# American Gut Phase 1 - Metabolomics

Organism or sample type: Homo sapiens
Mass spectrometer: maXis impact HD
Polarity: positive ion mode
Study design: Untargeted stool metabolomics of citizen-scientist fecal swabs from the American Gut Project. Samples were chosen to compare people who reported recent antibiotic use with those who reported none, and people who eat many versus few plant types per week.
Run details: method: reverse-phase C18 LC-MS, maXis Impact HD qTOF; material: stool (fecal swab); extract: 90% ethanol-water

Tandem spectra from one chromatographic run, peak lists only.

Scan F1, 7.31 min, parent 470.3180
81.0700/71
89.0588/99
95.0880/47
133.0869/96
166.0912/64
177.1130/54
188.1062/46
239.2386/56
240.2391/59
283.2633/1000
284.2655/157
470.3195/154

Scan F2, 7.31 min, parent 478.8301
83.0871/46
87.0458/67
89.0610/172
99.0804/72
133.0840/183
171.1399/54
175.0985/49
177.1116/65
199.1667/48
221.1361/53
239.2297/75
283.2632/1000
284.2664/293

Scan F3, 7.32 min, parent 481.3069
81.0692/33
89.0606/138
90.0612/35
133.0849/79
171.1445/36
177.1154/52
199.1707/58
242.2872/33
255.2340/30
283.2659/370
284.2703/129
285.2763/29
479.3433/87
481.3090/1000

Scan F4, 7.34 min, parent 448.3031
85.1082/63
89.0607/113
95.0846/152
98.9865/94
124.1229/73
171.1375/68
183.1735/201
196.1420/66
215.1296/62
239.2366/318
256.2343/75
283.2621/1000
284.2672/152
345.1925/62

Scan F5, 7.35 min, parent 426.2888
81.0683/220
95.0867/180
115.0704/98
133.0872/230
151.1556/105
165.0907/102
175.7989/95
239.1489/105
245.2130/102
283.2646/1000
284.2640/156
322.3086/146
340.2645/98
400.3765/98

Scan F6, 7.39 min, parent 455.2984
81.0704/116
98.9834/110
120.0870/182
129.0893/91
137.1233/75
151.1495/75
162.1420/116
209.1592/78
215.1287/72
227.1433/97
288.0636/135
318.3187/91
393.2968/78
455.3030/1000

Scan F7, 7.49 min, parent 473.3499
77.0562/78
79.0508/80
95.0883/62
119.0901/127
133.0752/98
135.1131/62
167.1093/60
283.2639/1000
291.2569/57
309.2822/93
364.9036/93
470.3139/91
471.3249/303
473.3450/197

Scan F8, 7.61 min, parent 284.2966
81.0699/83
85.0995/52
133.0842/78
171.1416/67
200.2065/96
223.2046/49
225.2248/47
259.8940/52
284.2944/1000

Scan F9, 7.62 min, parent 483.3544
89.0584/133
133.0881/69
155.0998/45
278.2223/74
339.7347/41
481.2602/45
481.3482/1000

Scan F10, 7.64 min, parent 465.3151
87.0445/76
95.0879/108
99.1156/81
139.1509/81
165.0917/99
193.1298/90
234.0114/79
322.2416/76
405.2893/115
427.3578/83
442.3689/83
445.3745/133
463.3039/76
465.3200/1000

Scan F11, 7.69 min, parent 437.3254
98.9840/396
116.9928/36
437.3239/1000

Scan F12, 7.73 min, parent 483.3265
481.2641/67
481.3520/1000
483.3275/242

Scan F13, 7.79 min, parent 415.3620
83.0878/59
109.1044/61
133.0980/61
134.0512/53
151.0750/1000
158.0690/55
163.0593/57
178.0971/76
191.1020/89
206.1257/55
344.2408/57
369.7303/66
395.3329/64
415.3568/119

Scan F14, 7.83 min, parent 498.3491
87.0439/42
89.0592/245
133.0858/238
177.1128/128
311.2958/1000
312.2971/255
495.3269/75
495.8273/80
498.3448/93

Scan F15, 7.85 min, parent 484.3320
89.0592/110
166.0888/65
177.1089/47
267.2694/95
311.2950/1000
312.2999/214

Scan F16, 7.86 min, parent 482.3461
87.0451/50
89.0596/95
95.0838/77
133.0853/93
177.1120/40
188.1071/90
267.2657/57
311.2946/1000
312.2943/223
463.4017/69
480.5617/46

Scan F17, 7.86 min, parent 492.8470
89.0608/245
95.0866/52
97.1014/56
109.0996/48
133.0870/206
177.1130/95
311.2954/1000
312.3000/198

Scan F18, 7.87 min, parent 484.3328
85.1022/46
89.0598/70
117.0907/69
133.0844/77
149.1347/41
267.2681/69
311.2951/1000
312.2979/207
321.2375/41

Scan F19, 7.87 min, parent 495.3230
89.0589/106
98.9835/39
133.0867/211
135.1195/54
143.1091/52
177.1143/80
281.1405/38
311.2963/928
312.2988/182
495.3195/1000

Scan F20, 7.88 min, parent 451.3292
80.0551/78
89.0588/171
95.0873/50
98.9863/55
133.0863/152
172.1437/41
177.1112/89
221.1395/42
255.2355/45
267.2675/53
309.1859/50
311.2938/1000
312.2988/289

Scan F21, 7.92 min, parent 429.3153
89.0608/381
124.0794/71
127.1549/76
133.0632/90
133.0883/266
155.1025/51
171.1408/54
177.1145/203
221.1423/134
311.2954/1000
312.3003/129
322.9064/58
355.2805/61
365.3203/58

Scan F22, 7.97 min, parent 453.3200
81.0731/33
98.9850/125
107.0500/43
175.1502/33
185.1343/36
214.0949/47
219.9803/31
311.2775/44
313.2787/31
387.7227/25
414.2430/43
416.3187/25
451.3013/26
453.3185/1000

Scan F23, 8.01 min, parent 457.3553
97.1019/61
109.1005/44
123.1182/40
136.1223/53
163.1209/44
174.0003/103
203.1753/42
311.2949/1000
312.3012/163
436.4221/46
457.3522/782

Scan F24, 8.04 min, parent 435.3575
98.9839/1000
111.1074/46
116.9966/62
153.0545/400
194.9978/76
267.0813/60
271.0389/48
282.1046/46
286.1950/64
327.2084/50
410.2951/57
416.2660/53
419.3529/300
420.3524/76

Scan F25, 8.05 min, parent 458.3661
81.0711/60
120.0819/721
132.0557/97
151.1003/45
161.1020/85
166.0863/1000
201.1113/60
311.2943/140
383.9882/72
395.8294/42
412.3484/77
440.3596/60
441.3573/42
455.3068/57

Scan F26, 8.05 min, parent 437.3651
98.9839/1000
141.0592/43
153.0547/253
154.0575/70
269.9050/51
307.2350/44
330.2631/41
418.6857/41
419.3523/329

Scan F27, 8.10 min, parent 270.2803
85.0824/40
85.1002/65
110.1069/47
123.1173/37
183.2112/35
227.2589/56
251.2052/29
252.2806/44
270.2823/1000

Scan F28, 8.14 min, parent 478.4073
311.2943/1000
312.2997/234
417.3629/55

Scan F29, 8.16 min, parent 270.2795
81.0687/15
84.0788/18
85.1046/17
95.0852/15
98.0950/17
111.1160/16
198.1073/15
223.1720/15
225.2448/13
226.2481/14
228.1821/15
228.2300/17
270.2775/1000

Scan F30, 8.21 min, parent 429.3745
123.1149/61
137.0947/53
149.0983/43
163.1120/87
165.0906/258
177.0917/112
191.1085/124
206.1268/46
219.1368/50
275.2027/59
311.3003/46
427.3050/125
427.3826/43
429.3769/1000

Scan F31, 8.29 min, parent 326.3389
188.1564/91
210.1124/94
227.8551/65
235.1681/55
251.1443/65
283.1448/58
284.2998/159
306.9652/61
307.2717/58
324.3339/152
326.3393/1000

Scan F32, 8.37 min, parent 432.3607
81.0666/63
98.9836/754
116.9952/136
133.0914/66
151.0768/238
152.0844/99
164.0863/149
165.0881/77
191.1068/1000
192.1104/299
218.1382/61
311.2967/91
414.3531/75
432.3574/590

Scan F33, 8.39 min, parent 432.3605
81.0694/101
98.9846/555
116.9947/63
151.0763/147
152.0837/95
153.0572/46
164.0827/190
189.0882/169
191.1073/982
192.1107/104
203.1083/47
414.3542/128
432.3588/1000

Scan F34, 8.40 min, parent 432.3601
81.0721/100
98.9840/694
99.0408/39
151.0754/176
152.0831/41
164.0845/261
165.0829/66
189.0920/133
191.1074/744
192.1091/194
414.3504/107
415.3571/44
430.3877/64
432.3587/1000

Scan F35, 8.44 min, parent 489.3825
89.0593/191
90.9803/64
101.0639/66
133.0849/113
185.1014/68
232.9769/94
239.1547/105
309.9096/62
311.2943/1000
312.2973/173
321.1281/105
337.3101/78
486.3633/84
487.3514/90

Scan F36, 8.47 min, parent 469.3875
95.0841/33
165.0605/35
243.1193/37
300.2655/47
311.2970/53
346.3434/41
404.7390/52
411.8590/38
433.4070/52
443.3810/41
466.5345/266
467.3372/388
467.5428/169
469.3835/1000

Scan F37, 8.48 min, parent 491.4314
89.0630/554
117.0875/543
133.0900/1000
154.9108/489
177.1130/424
195.1242/848
239.1482/978
253.2970/370
255.2302/554
283.2616/370
311.2962/685
447.4055/380
489.3016/370
491.4284/652

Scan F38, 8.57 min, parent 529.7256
87.0461/53
108.0884/78
117.0921/1000
118.0943/146
119.1008/78
146.1160/59
157.1242/98
175.1315/491
204.1578/84
228.2064/75
233.1709/354
291.2185/68
323.2586/53
527.3819/170

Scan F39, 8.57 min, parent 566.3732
81.0684/85
117.0926/84
175.1333/82
183.1671/82
199.1703/129
227.2005/637
228.2025/150
255.2331/129
282.2780/137
283.2614/167
309.3303/101
310.3101/227
311.3037/125
566.3719/1000

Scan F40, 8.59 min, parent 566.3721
99.0803/118
117.0899/387
227.2002/590
228.2052/194
282.2794/162
283.2703/166
284.2644/109
298.2144/109
299.3042/125
309.2789/121
310.3126/399
311.3067/146
564.3942/125
566.3719/1000

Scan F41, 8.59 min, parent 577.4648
117.0534/50
117.0920/75
175.1396/56
279.2304/55
339.3259/1000
340.3261/149
559.4709/108
560.4725/56
577.4634/56

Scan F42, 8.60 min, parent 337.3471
85.1003/58
95.0862/211
97.0727/36
123.1130/38
125.0983/61
135.1209/47
141.0967/66
219.8308/42
223.2425/38
238.9989/40
267.2640/43
321.3218/52
335.1536/47
337.3494/1000

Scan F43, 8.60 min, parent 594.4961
87.0424/74
115.1098/59
117.0904/117
173.1555/61
177.1113/61
195.1481/74
227.1996/127
233.1739/86
310.3122/221
311.3115/186
339.3254/1000
340.3289/273
577.4709/209
594.4954/312

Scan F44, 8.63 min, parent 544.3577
87.0465/127
106.0784/89
134.0900/74
149.1364/76
155.1859/91
199.1773/112
215.1480/91
228.2023/102
282.9919/81
283.2718/104
301.1976/102
541.5361/185
542.3972/81
544.3627/1000

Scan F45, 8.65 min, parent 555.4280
89.0638/66
93.0702/70
95.0859/57
223.1689/54
227.1987/103
250.2596/64
260.2556/63
283.2542/66
299.2962/80
303.3051/64
539.6431/56
553.3674/68
553.5492/92
555.4228/1000

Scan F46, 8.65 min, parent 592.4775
115.1135/111
117.0587/66
117.0913/414
171.1404/145
173.1528/136
175.1316/302
199.1691/797
200.1728/77
227.2009/1000
228.2034/203
233.1746/113
311.2954/140
575.4447/69
592.4783/362

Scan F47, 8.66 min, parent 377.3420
109.1028/69
111.0469/93
123.0451/177
137.0601/93
137.1263/69
166.1005/84
208.1517/114
221.1315/90
227.1949/105
229.2137/90
250.1757/105
375.3904/51
377.3390/1000

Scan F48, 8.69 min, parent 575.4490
171.1401/918
172.1425/142
199.1701/185
200.1657/68
227.1689/91
227.1997/376
255.2328/1000
256.2355/199
279.2313/99
449.3541/56
541.4629/88
555.4686/74
559.4713/267
573.4071/56

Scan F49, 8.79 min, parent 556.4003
81.0318/97
87.0436/124
99.0789/103
117.0920/1000
175.1343/584
185.1187/88
186.1249/568
215.1465/235
227.2041/126
233.1771/321
244.1680/179
291.2180/141
302.2151/101
554.4238/140

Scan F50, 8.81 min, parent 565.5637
227.1987/138
281.2953/155
282.2798/1000
283.2782/278
299.3111/254
309.3249/185
310.3112/613
312.3168/105
327.3416/142
328.3482/98
562.3269/119
563.3669/100
563.4849/92
565.5682/933

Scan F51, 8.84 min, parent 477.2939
98.9846/1000
116.9935/41
267.1746/169
435.3573/215
436.3624/87

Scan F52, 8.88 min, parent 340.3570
85.0989/54
86.0543/38
97.1045/58
98.1036/49
121.1010/44
123.1154/37
128.1031/50
153.1310/76
154.1030/70
240.2319/38
321.3185/162
324.0512/50
338.3409/358
340.3544/1000

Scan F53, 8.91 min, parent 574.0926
81.0305/388
87.0469/215
117.0919/936
146.1127/299
166.1259/182
175.1357/1000
186.1251/327
204.1542/209
215.1476/184
233.1752/810
244.1644/271
291.2159/352
571.4159/467
572.4136/179

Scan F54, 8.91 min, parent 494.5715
95.0895/45
98.9837/380
116.9960/68
132.9052/48
134.0898/42
157.1203/36
206.1145/35
255.2289/44
267.1665/74
311.1751/49
435.3556/78
457.3438/38
464.8634/40
494.5655/1000

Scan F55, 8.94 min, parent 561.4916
279.2323/97
281.2968/109
282.2793/909
283.2879/60
299.3092/126
309.3277/108
310.3111/1000
311.3116/59
327.3402/169
559.3788/73
559.4752/40
561.4874/107

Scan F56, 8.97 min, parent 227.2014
95.0849/53
112.0842/74
114.0554/62
119.0808/79
139.9584/100
184.2035/182
186.9568/76
227.1991/1000

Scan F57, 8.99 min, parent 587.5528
87.0441/60
117.0935/113
175.1321/95
189.1687/52
215.1718/80
227.1992/106
255.2309/72
282.2891/52
302.2119/52
558.0244/132
584.8742/62
585.3970/116
586.0498/101
587.5473/1000

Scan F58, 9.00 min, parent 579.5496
81.0312/591
117.0906/355
175.1319/512
186.1302/286
227.1993/315
255.2357/463
273.1915/291
279.2316/394
282.2822/512
310.3098/537
559.4677/374
561.4991/414
562.4951/369
579.5474/1000

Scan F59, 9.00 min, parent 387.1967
109.0994/115
147.1058/85
152.1273/102
193.1277/79
223.0520/118
225.0450/52
297.0763/59
341.1949/171
342.2023/66
355.0751/144
369.1764/92
385.3780/118
387.1971/1000

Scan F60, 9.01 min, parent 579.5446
81.0318/590
108.0866/480
111.1187/425
117.0912/575
215.1444/764
227.1980/457
233.1781/520
282.2802/1000
283.2632/488
296.2570/465
324.2899/575
560.4730/662
561.4917/677
579.5418/756

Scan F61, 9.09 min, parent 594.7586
87.0434/273
117.0895/1000
118.0953/208
173.1232/161
175.1331/628
186.1219/374
215.1428/169
233.1755/511
273.1844/178
283.2595/197
291.2188/394
310.3205/224
311.2968/281
487.3309/158

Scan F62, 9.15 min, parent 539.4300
87.0432/280
88.0465/131
117.0888/129
171.1382/101
255.2115/104
281.2916/189
282.2799/1000
283.2610/131
283.2845/137
299.3112/356
300.3104/115
536.5694/112
537.2476/170
537.5386/466

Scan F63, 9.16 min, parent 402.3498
87.0434/35
97.0999/38
125.0628/45
135.0807/38
136.0518/137
136.9378/38
137.0595/449
138.0688/181
147.0449/36
150.0655/36
163.0740/63
177.0902/188
400.3162/78
402.3500/1000

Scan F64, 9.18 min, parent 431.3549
98.9843/1000
116.9943/56
137.0596/44
163.1152/47
165.0606/43
167.0718/131
267.1732/45
284.9839/40
429.2898/60
429.3766/97

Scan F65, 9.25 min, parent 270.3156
85.1028/61
88.0902/70
90.0542/64
93.0743/146
270.3181/1000

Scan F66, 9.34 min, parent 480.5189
83.0842/29
87.0447/103
98.9644/47
98.9851/234
124.9376/44
175.1253/35
201.0898/38
213.1639/32
242.2452/41
256.2579/150
283.2699/31
434.2521/28
476.9499/31
480.5131/1000

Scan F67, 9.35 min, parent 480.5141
80.0199/28
87.0427/41
89.0675/31
98.9831/133
120.0693/28
144.1690/30
202.2483/41
228.2324/28
257.2812/40
320.2196/30
435.3851/32
437.3744/27
465.3849/27
480.5185/1000

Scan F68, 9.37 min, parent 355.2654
101.0569/71
119.0920/106
123.0788/87
124.0878/87
157.1024/109
163.1483/84
216.1760/73
225.1641/76
229.1590/82
239.1820/71
255.2190/71
259.1669/130
262.1312/87
355.2636/1000

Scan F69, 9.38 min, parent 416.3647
123.0780/24
149.0948/26
150.0677/106
151.0757/555
152.0823/34
164.0865/26
177.0909/61
191.1070/110
192.1102/23
205.1222/59
416.3643/1000

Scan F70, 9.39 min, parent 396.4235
89.0605/47
90.9767/27
127.1527/26
159.1155/34
176.1550/38
190.0787/34
227.2077/32
284.2911/30
305.0835/35
352.1902/23
396.4213/1000

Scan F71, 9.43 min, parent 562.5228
95.0853/119
252.2637/181
264.2709/1000
265.2729/408
281.2940/121
282.2807/578
283.2852/227
310.3115/422
327.3378/133
526.4901/167
544.5094/979
545.5143/307
559.3767/372
560.3853/461

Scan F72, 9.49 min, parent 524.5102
113.1323/67
131.0713/69
168.9158/58
208.9155/74
242.2561/97
264.2679/503
265.2698/69
266.1850/139
298.3028/76
304.6676/79
506.4969/134
507.5049/129
521.3023/74
522.5968/1000

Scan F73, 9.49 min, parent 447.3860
98.1066/75
107.0816/116
139.0751/83
140.0789/96
165.0898/183
194.0831/88
269.1928/93
307.2886/75
342.1911/101
399.2384/124
417.3658/96
445.2395/1000
445.3672/245
447.3903/90

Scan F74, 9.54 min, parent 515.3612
84.0444/1000
89.0544/442
98.9840/948
175.0553/286
256.2655/351
273.0722/390
275.2029/312
307.1097/299
309.2782/312
312.2907/351
328.1960/338
347.2213/299
430.2956/351
435.3503/325

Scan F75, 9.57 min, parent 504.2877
89.0682/246
145.1032/424
168.0731/254
357.1886/322
360.2183/229
387.2228/169
399.2352/220
457.2796/805
464.9613/229
501.1793/186
501.3410/288
501.4718/347
502.3873/178
504.2837/1000

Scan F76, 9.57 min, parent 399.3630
97.0662/123
97.1024/84
109.0648/282
123.0799/55
149.0908/24
149.1359/24
191.9034/24
302.1945/31
315.2521/29
353.7959/28
369.1801/24
397.2582/24
397.2982/27
399.3654/1000

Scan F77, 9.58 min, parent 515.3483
84.0442/303
98.9858/1000
109.1063/384
117.0923/263
164.1506/232
210.1198/344
211.2086/273
226.9046/313
233.1732/283
275.2820/283
291.2836/313
435.3488/232
512.8528/273
513.3760/283

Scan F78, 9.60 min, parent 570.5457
101.0639/69
264.2684/84
266.2878/100
267.2880/147
280.3051/71
284.2962/379
286.2738/76
320.1406/79
534.5213/207
552.5359/402
553.5316/281
567.5662/90
568.5408/102
570.5505/1000

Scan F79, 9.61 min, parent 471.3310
95.0886/72
165.1649/46
168.1392/72
212.2410/50
239.2424/72
288.9963/46
409.2435/52
429.3325/41
451.2776/48
468.3032/76
469.2993/41
469.3509/44
469.5377/50
471.3309/1000

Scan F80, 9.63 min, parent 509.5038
213.1053/81
213.7572/79
226.2179/302
253.2558/149
254.2501/1000
255.2469/179
271.2729/79
281.3020/127
282.2807/661
283.1677/98
283.2821/357
299.3062/322
310.3163/158
509.5010/744

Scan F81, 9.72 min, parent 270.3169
99.1166/32
173.0310/28
239.1456/29
268.2674/41
270.3141/1000

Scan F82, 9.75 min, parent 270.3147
81.0703/55
104.0236/46
169.1982/48
184.2070/59
270.3131/1000

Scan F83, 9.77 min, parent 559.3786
87.0473/111
89.0615/69
124.0874/244
177.1214/103
267.2857/78
309.2018/72
457.2722/106
458.2915/100
479.8531/78
498.2726/67
503.2444/83
556.5264/203
557.3518/67
559.3804/1000

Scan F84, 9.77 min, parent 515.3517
98.9810/53
125.1329/53
133.0839/65
194.9722/41
365.1299/53
465.3465/42
469.3752/49
470.3079/79
475.2967/56
512.3822/49
512.4979/72
513.3939/44
513.5262/69
515.3571/1000

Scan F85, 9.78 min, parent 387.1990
168.0773/75
175.0965/57
233.1369/77
285.1612/50
295.1820/45
304.2015/84
348.9948/52
371.2075/70
385.2714/107
387.1973/1000

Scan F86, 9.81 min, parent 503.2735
87.0449/574
192.9013/447
226.9518/447
311.2962/553
353.2393/447
427.2877/468
457.2705/468
458.3552/425
461.1875/532
487.4598/532
500.3624/425
501.3094/574
501.3533/1000
501.3937/596

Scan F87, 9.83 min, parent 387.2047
89.0620/77
253.0012/55
284.1837/40
298.2418/52
342.1951/47
371.2045/57
373.8106/75
385.2434/67
385.2733/107
385.3473/47
387.2027/1000

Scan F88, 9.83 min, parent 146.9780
123.9639/1000
125.0348/60
133.9591/265
146.9794/235

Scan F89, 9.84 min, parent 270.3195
112.1206/79
162.1523/39
197.1537/41
200.0660/92
253.1214/47
270.3160/1000

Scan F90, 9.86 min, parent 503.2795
175.1328/43
216.1084/48
256.2606/39
307.1998/46
437.1949/68
438.1916/48
457.2733/45
472.3867/41
482.9662/45
483.4401/58
489.2656/50
501.3267/68
501.3790/173
503.2840/1000

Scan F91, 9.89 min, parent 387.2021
133.0860/71
216.9305/51
218.9610/51
222.2312/47
270.8728/54
283.1692/61
284.1586/51
289.1209/76
295.1855/83
341.1900/78
342.1995/54
371.2271/64
385.2644/189
387.2004/1000
